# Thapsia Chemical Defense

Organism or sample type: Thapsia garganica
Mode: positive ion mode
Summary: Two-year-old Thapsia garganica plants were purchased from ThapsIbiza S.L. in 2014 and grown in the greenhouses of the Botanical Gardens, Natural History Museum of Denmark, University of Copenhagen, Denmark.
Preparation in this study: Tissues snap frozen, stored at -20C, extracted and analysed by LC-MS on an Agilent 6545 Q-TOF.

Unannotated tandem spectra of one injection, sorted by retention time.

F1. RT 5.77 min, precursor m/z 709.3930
709.3932;100
385.1635;8
365.2322;3
597.4839;3
598.4860;1
137.1327;1
386.1642;1
403.9839;1
205.1940;1

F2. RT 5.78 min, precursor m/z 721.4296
385.1620;100
721.4302;94
377.2669;92
323.1614;58
378.2687;12
337.2726;9
677.4316;8
386.1607;7
227.0678;6
463.9691;6
233.1762;6
308.1388;5
535.2070;4
297.1792;4
285.1859;4
679.1541;4
591.4448;3
149.1328;3
677.4022;3
577.9824;3
255.1015;3

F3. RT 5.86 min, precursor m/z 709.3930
665.4028;100
709.3925;53
666.4071;7
597.4832;6
341.1723;6

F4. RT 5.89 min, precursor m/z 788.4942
788.4926;100
102.0912;65
60.0438;34
325.2361;6
101.0711;3
140.0649;3

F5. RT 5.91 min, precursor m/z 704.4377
325.2367;100
704.4354;30
687.4106;19
575.5031;13
271.1694;6
579.1030;5
345.1664;5
326.2399;4

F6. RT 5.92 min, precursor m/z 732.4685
732.4672;100
46.0646;78
325.2369;55
570.5060;28
688.4736;16
687.4129;7
271.1687;7
552.4964;6
575.4968;6
620.4655;5
313.1420;4
326.2401;4
280.2622;4
213.1635;4
175.1451;3
223.0636;3
282.7924;3
273.1826;3
361.0531;3
491.0678;3
341.0172;3
197.1339;2

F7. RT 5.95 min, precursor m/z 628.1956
355.0702;100
371.1010;65
223.0637;28
429.0891;19
297.0825;12
341.0179;12
445.1203;11
281.0506;11
266.9991;7
356.0705;6
73.0467;5
372.1024;5

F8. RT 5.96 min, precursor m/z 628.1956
73.0466;100
266.9994;57
281.0515;49
207.0320;31
355.0698;25
223.0638;24
341.0179;20
147.0652;10
149.0448;4

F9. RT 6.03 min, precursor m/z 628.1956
73.0468;100
266.9994;82
281.0517;59
207.0325;41
223.0637;31
355.0699;30
341.0174;25
147.0644;13
267.9993;4
149.0448;4
73.0886;4
342.0185;3

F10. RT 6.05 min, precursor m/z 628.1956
73.0468;100
266.9986;95
281.0516;75
207.0315;45
341.0178;37
223.0645;33
355.0699;32
147.0655;17
45.0335;10
149.0449;8
400.9868;4
324.9871;4
265.0206;4
208.0314;3
45.0156;3

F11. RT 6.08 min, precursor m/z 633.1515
633.1478;100
447.6568;18
57.0717;16
594.3637;16
308.1921;14
447.2552;13
303.0996;11
127.0350;11
283.0479;10
243.2108;10
224.0609;9
545.3657;8
270.9901;7
505.7778;3
586.5328;2
447.3156;2
594.4284;1
630.4102;1
283.0733;1
127.0740;1
283.0995;1
271.0216;1

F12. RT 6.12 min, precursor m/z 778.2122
371.1012;100
355.0702;23
778.2114;19
445.1203;18
429.0892;16
223.0642;15
297.0819;12
281.0499;11
447.1004;10
373.0794;6
521.1195;5
299.0638;4
389.1114;4
225.0421;3

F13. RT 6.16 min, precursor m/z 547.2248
307.1580;100
223.0631;80
355.0703;69
193.0157;25
233.1381;22
281.0506;18
309.0833;17
253.0198;16
266.9991;14
267.0354;14
73.0462;11
177.0755;8
207.0315;8
371.1014;7
365.1451;7
121.0132;7
115.0939;5
224.0620;5
381.1733;5
297.0820;5
356.0712;5
308.1548;4

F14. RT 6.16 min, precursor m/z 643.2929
643.2911;100
531.4099;4
608.3126;3
545.4152;3
585.3856;2
639.8218;2
639.6085;1
639.9164;1

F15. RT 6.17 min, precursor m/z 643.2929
643.2921;100
111.1162;36
583.4050;16
603.3276;5
624.6487;4
616.1342;2
261.1321;1

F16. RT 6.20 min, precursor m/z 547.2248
223.0632;100
233.1387;78
307.1564;76
381.1757;59
371.1008;54
355.0697;45
281.0528;24
193.0152;18
297.0859;17
308.1519;17
455.1927;14
223.1228;14
253.0208;12
251.1480;10
547.2275;8
397.1141;8
506.3553;8
501.1988;6
235.0659;5
379.4588;5
223.7621;5
382.1419;5

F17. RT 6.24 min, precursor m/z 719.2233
719.2244;100
621.4893;6
429.0879;3
133.1014;2
366.1404;2
599.5045;2
183.1364;2
394.4830;1
499.3779;1
703.1854;1
715.0084;1
576.5140;1
282.0576;1
114.8955;1
449.3137;1
622.2680;1
622.5594;1
651.4576;1

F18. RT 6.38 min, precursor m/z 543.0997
543.1006;100
286.2367;12
86.1040;7
104.0701;2
525.2576;1
462.0875;1
239.1530;1
525.4722;1
287.2401;1
171.0640;1
287.9939;1
286.3009;1
469.1936;1

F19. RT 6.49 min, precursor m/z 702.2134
355.0700;100
429.0894;81
371.1014;80
445.1208;45
281.0510;27
297.0836;27
223.0639;19
341.0167;17
430.0900;11
372.1021;11
221.0848;9
266.9966;8
503.1088;7
573.4915;5
102.0897;4
415.0370;3
207.0298;3

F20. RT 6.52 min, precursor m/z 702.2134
371.1014;100
355.0701;83
429.0879;74
445.1192;41
341.0182;28
223.0634;27
281.0511;20
297.0832;17
73.0460;5
266.9989;4
356.0704;4
149.0444;4
298.0804;3
147.0657;3
372.1034;3
430.0922;3

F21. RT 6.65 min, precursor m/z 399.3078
193.0148;100
107.7614;41
107.7717;19
193.0857;7
92.8282;6
238.9551;5

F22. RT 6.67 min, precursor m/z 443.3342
443.3362;100
40.3449;5

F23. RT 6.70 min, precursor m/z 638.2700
355.0706;100
371.1013;55
223.0623;54
307.1585;47
455.1944;32
445.1190;16
381.1764;12
281.0516;10
308.1582;8
299.3056;8
252.9806;8
267.0001;7
372.1079;7
297.0851;7
365.1448;6
309.0838;6
429.0851;5
356.0677;4
439.1582;4
355.1660;3
355.7086;3

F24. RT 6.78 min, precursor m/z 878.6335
60.0438;100
102.0900;22
791.3346;10
748.4342;9
415.0324;8
209.8789;5
209.0296;4
687.5283;3
102.0736;3

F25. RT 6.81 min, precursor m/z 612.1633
207.0312;100
281.0511;99
266.9988;97
73.0465;54
223.0640;54
265.0217;32
355.0703;23
282.0540;19
221.0810;11
45.0167;10
190.9983;8
248.9880;8
73.0320;7
400.9836;7
326.9671;7
208.0297;6
60.0436;5
107.0713;5
267.9981;4
281.7593;4
325.3136;3

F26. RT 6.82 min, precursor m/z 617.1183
617.1193;100
186.2205;22
223.0612;12
138.0915;10
139.1104;6
188.1494;3
527.3981;2
223.0854;2
344.8791;2
613.1374;2
373.3501;1
270.1177;1
613.9542;1
344.8961;1

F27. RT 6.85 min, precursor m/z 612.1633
297.0830;100
223.0612;58
355.0692;51
612.1656;44
371.1037;32
207.0296;29
596.1399;26
281.0490;26
73.0441;18
299.0636;15
373.0838;13
296.1808;12
297.3395;10
355.2856;10
282.0486;7
355.8726;6
608.6865;5
355.1227;5
595.1406;4
465.3604;4
355.1620;4
282.2169;3

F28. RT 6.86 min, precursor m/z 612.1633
281.0518;100
355.0707;79
207.0310;35
186.2216;35
282.0490;15
353.2173;11
281.8639;8
515.6887;8
207.2140;5
223.0645;5
281.8217;4
281.0223;4
281.2318;3
281.1037;3
281.1324;3

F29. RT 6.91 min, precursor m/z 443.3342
443.3344;100
443.3007;31
443.4040;9
443.4263;5

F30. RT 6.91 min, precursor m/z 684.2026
429.0884;100
355.0691;38
684.2017;38
221.0833;26
281.0522;22
341.0199;15
207.0327;7
474.9974;5
118.0938;5
208.0301;4
489.0504;4
73.0451;4
667.4547;3
429.1692;3

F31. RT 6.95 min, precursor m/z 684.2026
429.0892;100
355.0696;63
684.1993;50
221.0843;36
341.0196;36
281.0524;28
430.0869;14
73.0457;9
429.9241;6
523.2804;6
223.0650;6
415.0323;6
459.2759;4
281.0849;4
429.2739;4
207.0353;4
458.9714;3

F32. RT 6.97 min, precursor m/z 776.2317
776.2351;100
371.1024;50
445.1200;35
429.0901;21
741.1965;21
503.1087;20
297.0850;16
223.0641;13
389.1111;10
355.0693;10
281.0547;7
742.1944;6
149.0450;3
741.1458;3
463.1274;2
389.1393;2
725.1678;2
267.3085;2
371.6942;2
390.1110;2
373.1954;2
519.1544;2

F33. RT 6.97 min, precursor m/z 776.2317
371.1024;100
429.0896;50
281.0523;47
355.0710;37
503.1108;31
445.1207;28
297.0832;21
223.0620;16
341.0164;14
221.0833;9
73.0452;8
372.1006;7
430.0889;6
282.0498;6
371.2201;5
519.1412;5
298.0799;4
591.3638;3
422.9886;3
503.8006;3
372.1505;3

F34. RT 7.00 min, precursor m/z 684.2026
73.0461;100
341.0177;78
221.0839;52
207.0321;51
147.0649;44
266.9994;33
281.0514;23
355.0714;22
400.9855;11
324.9854;9
115.0741;7
222.0811;7
475.0054;4
74.0493;4
326.9667;3
73.0766;3
148.0643;3

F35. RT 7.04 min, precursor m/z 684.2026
429.0891;100
341.0179;33
684.2029;26
355.0695;23
430.0912;16
281.0523;12
221.0836;11
147.0648;8
356.0712;7
207.0317;7
295.1032;7
73.0459;4
74.0460;4
489.0589;3

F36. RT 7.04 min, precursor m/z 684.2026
341.0186;100
73.0464;69
147.0651;56
207.0315;48
281.0522;42
267.0000;42
221.0838;31
355.0699;20
324.9868;17
400.9806;9
342.0152;6
79.0543;5
429.0912;5
45.0147;5
59.0492;5
474.9987;4
223.0655;4
401.2436;4
222.0860;4
416.2490;3
415.0309;3
120.0880;3

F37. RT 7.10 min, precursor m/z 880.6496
102.0911;100
60.0438;23
880.6505;12
101.0690;7

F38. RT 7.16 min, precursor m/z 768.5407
88.0754;100
768.5396;82
681.4744;9
88.1254;3

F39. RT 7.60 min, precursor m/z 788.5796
102.0907;100
60.0435;38
788.5781;18
298.0611;4

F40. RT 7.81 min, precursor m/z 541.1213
133.0862;100
541.1219;94
441.8063;24

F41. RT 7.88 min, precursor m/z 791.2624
791.2626;100
123.1159;3
495.2899;2
193.0180;2
343.0110;2
786.8583;1
463.2544;1
344.8657;1
787.9537;1
786.3846;1
537.3277;1
156.9629;1

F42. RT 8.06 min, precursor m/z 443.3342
443.3304;100
443.2971;68
443.3723;15

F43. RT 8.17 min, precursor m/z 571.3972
571.3972;100
235.1269;46
45.0642;13
46.0180;7

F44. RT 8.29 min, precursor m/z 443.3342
443.3393;100
261.2019;10

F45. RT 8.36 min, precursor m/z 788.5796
102.0910;100
60.0443;36
788.5800;17
102.1212;4

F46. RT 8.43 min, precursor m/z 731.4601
134.9824;100
475.2199;93
156.9640;90
731.4585;79
453.2406;33
405.1997;30
597.4469;29
88.0743;29
173.1352;24
263.2354;24
127.1091;22
471.2456;22
597.4864;18
619.4697;18
485.2297;16
429.2389;15
493.2633;15
123.0783;14
93.0683;13
620.4735;13
107.0827;11
376.3140;9

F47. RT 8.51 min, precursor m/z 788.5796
102.0908;100
60.0437;45
788.5781;17
102.1298;9
42.0326;4
88.0767;4
101.0707;4

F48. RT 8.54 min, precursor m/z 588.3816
102.0911;100
60.0440;87
101.0685;4
102.1424;3

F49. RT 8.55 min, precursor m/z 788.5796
102.0908;100
60.0438;41
788.5820;28
102.1311;5
101.0704;5
43.0170;4

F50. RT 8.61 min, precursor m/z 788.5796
102.0913;100
60.0439;37
788.5786;21
101.0698;4
88.0755;3

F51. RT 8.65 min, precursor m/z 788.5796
102.0909;100
60.0438;39
788.5800;26
102.1257;5
575.4936;4

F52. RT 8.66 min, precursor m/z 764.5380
102.0912;100
764.5377;38
60.0442;35
101.0710;7

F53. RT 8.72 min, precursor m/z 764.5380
102.0914;100
764.5380;38
60.0444;31
101.0708;4

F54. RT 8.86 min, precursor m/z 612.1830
357.0697;100
355.0693;95
356.0704;69
612.1857;58
221.0833;36
283.0509;34
281.0490;33
373.0962;26
73.0468;20
402.9835;19
282.0513;17
148.0667;17
267.0001;16
358.0675;13
208.0338;10
223.0846;9
342.0155;9
491.0529;9
269.0007;7
371.1035;7
417.0312;7
356.4193;5

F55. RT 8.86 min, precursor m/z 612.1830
73.0467;100
267.0005;26
268.9956;21
147.0637;19
223.0815;18
402.9775;16
283.0486;14
355.0708;14
282.0497;13
221.0838;12
267.9978;12
281.0500;11
148.0631;9
401.9855;8
328.9623;8
375.0825;8
326.9668;7
270.9738;7
75.0441;7
357.0689;7
400.9830;6
221.1187;6

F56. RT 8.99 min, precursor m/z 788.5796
102.0909;100
60.0442;45
788.5743;26
186.2202;5
102.1393;3

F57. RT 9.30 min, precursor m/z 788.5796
102.0915;100
60.0440;59
788.5795;29
103.0930;8
102.1296;4
101.0709;3

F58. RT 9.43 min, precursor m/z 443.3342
443.3320;100
443.2356;44
443.7171;12
443.7828;6
443.7462;5

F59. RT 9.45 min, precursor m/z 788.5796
102.0909;100
60.0439;48
788.5798;23
103.0864;3
575.5026;3
102.1417;3

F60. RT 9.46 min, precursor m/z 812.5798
102.0910;100
60.0437;53
812.5809;21
101.0702;5
599.5057;3
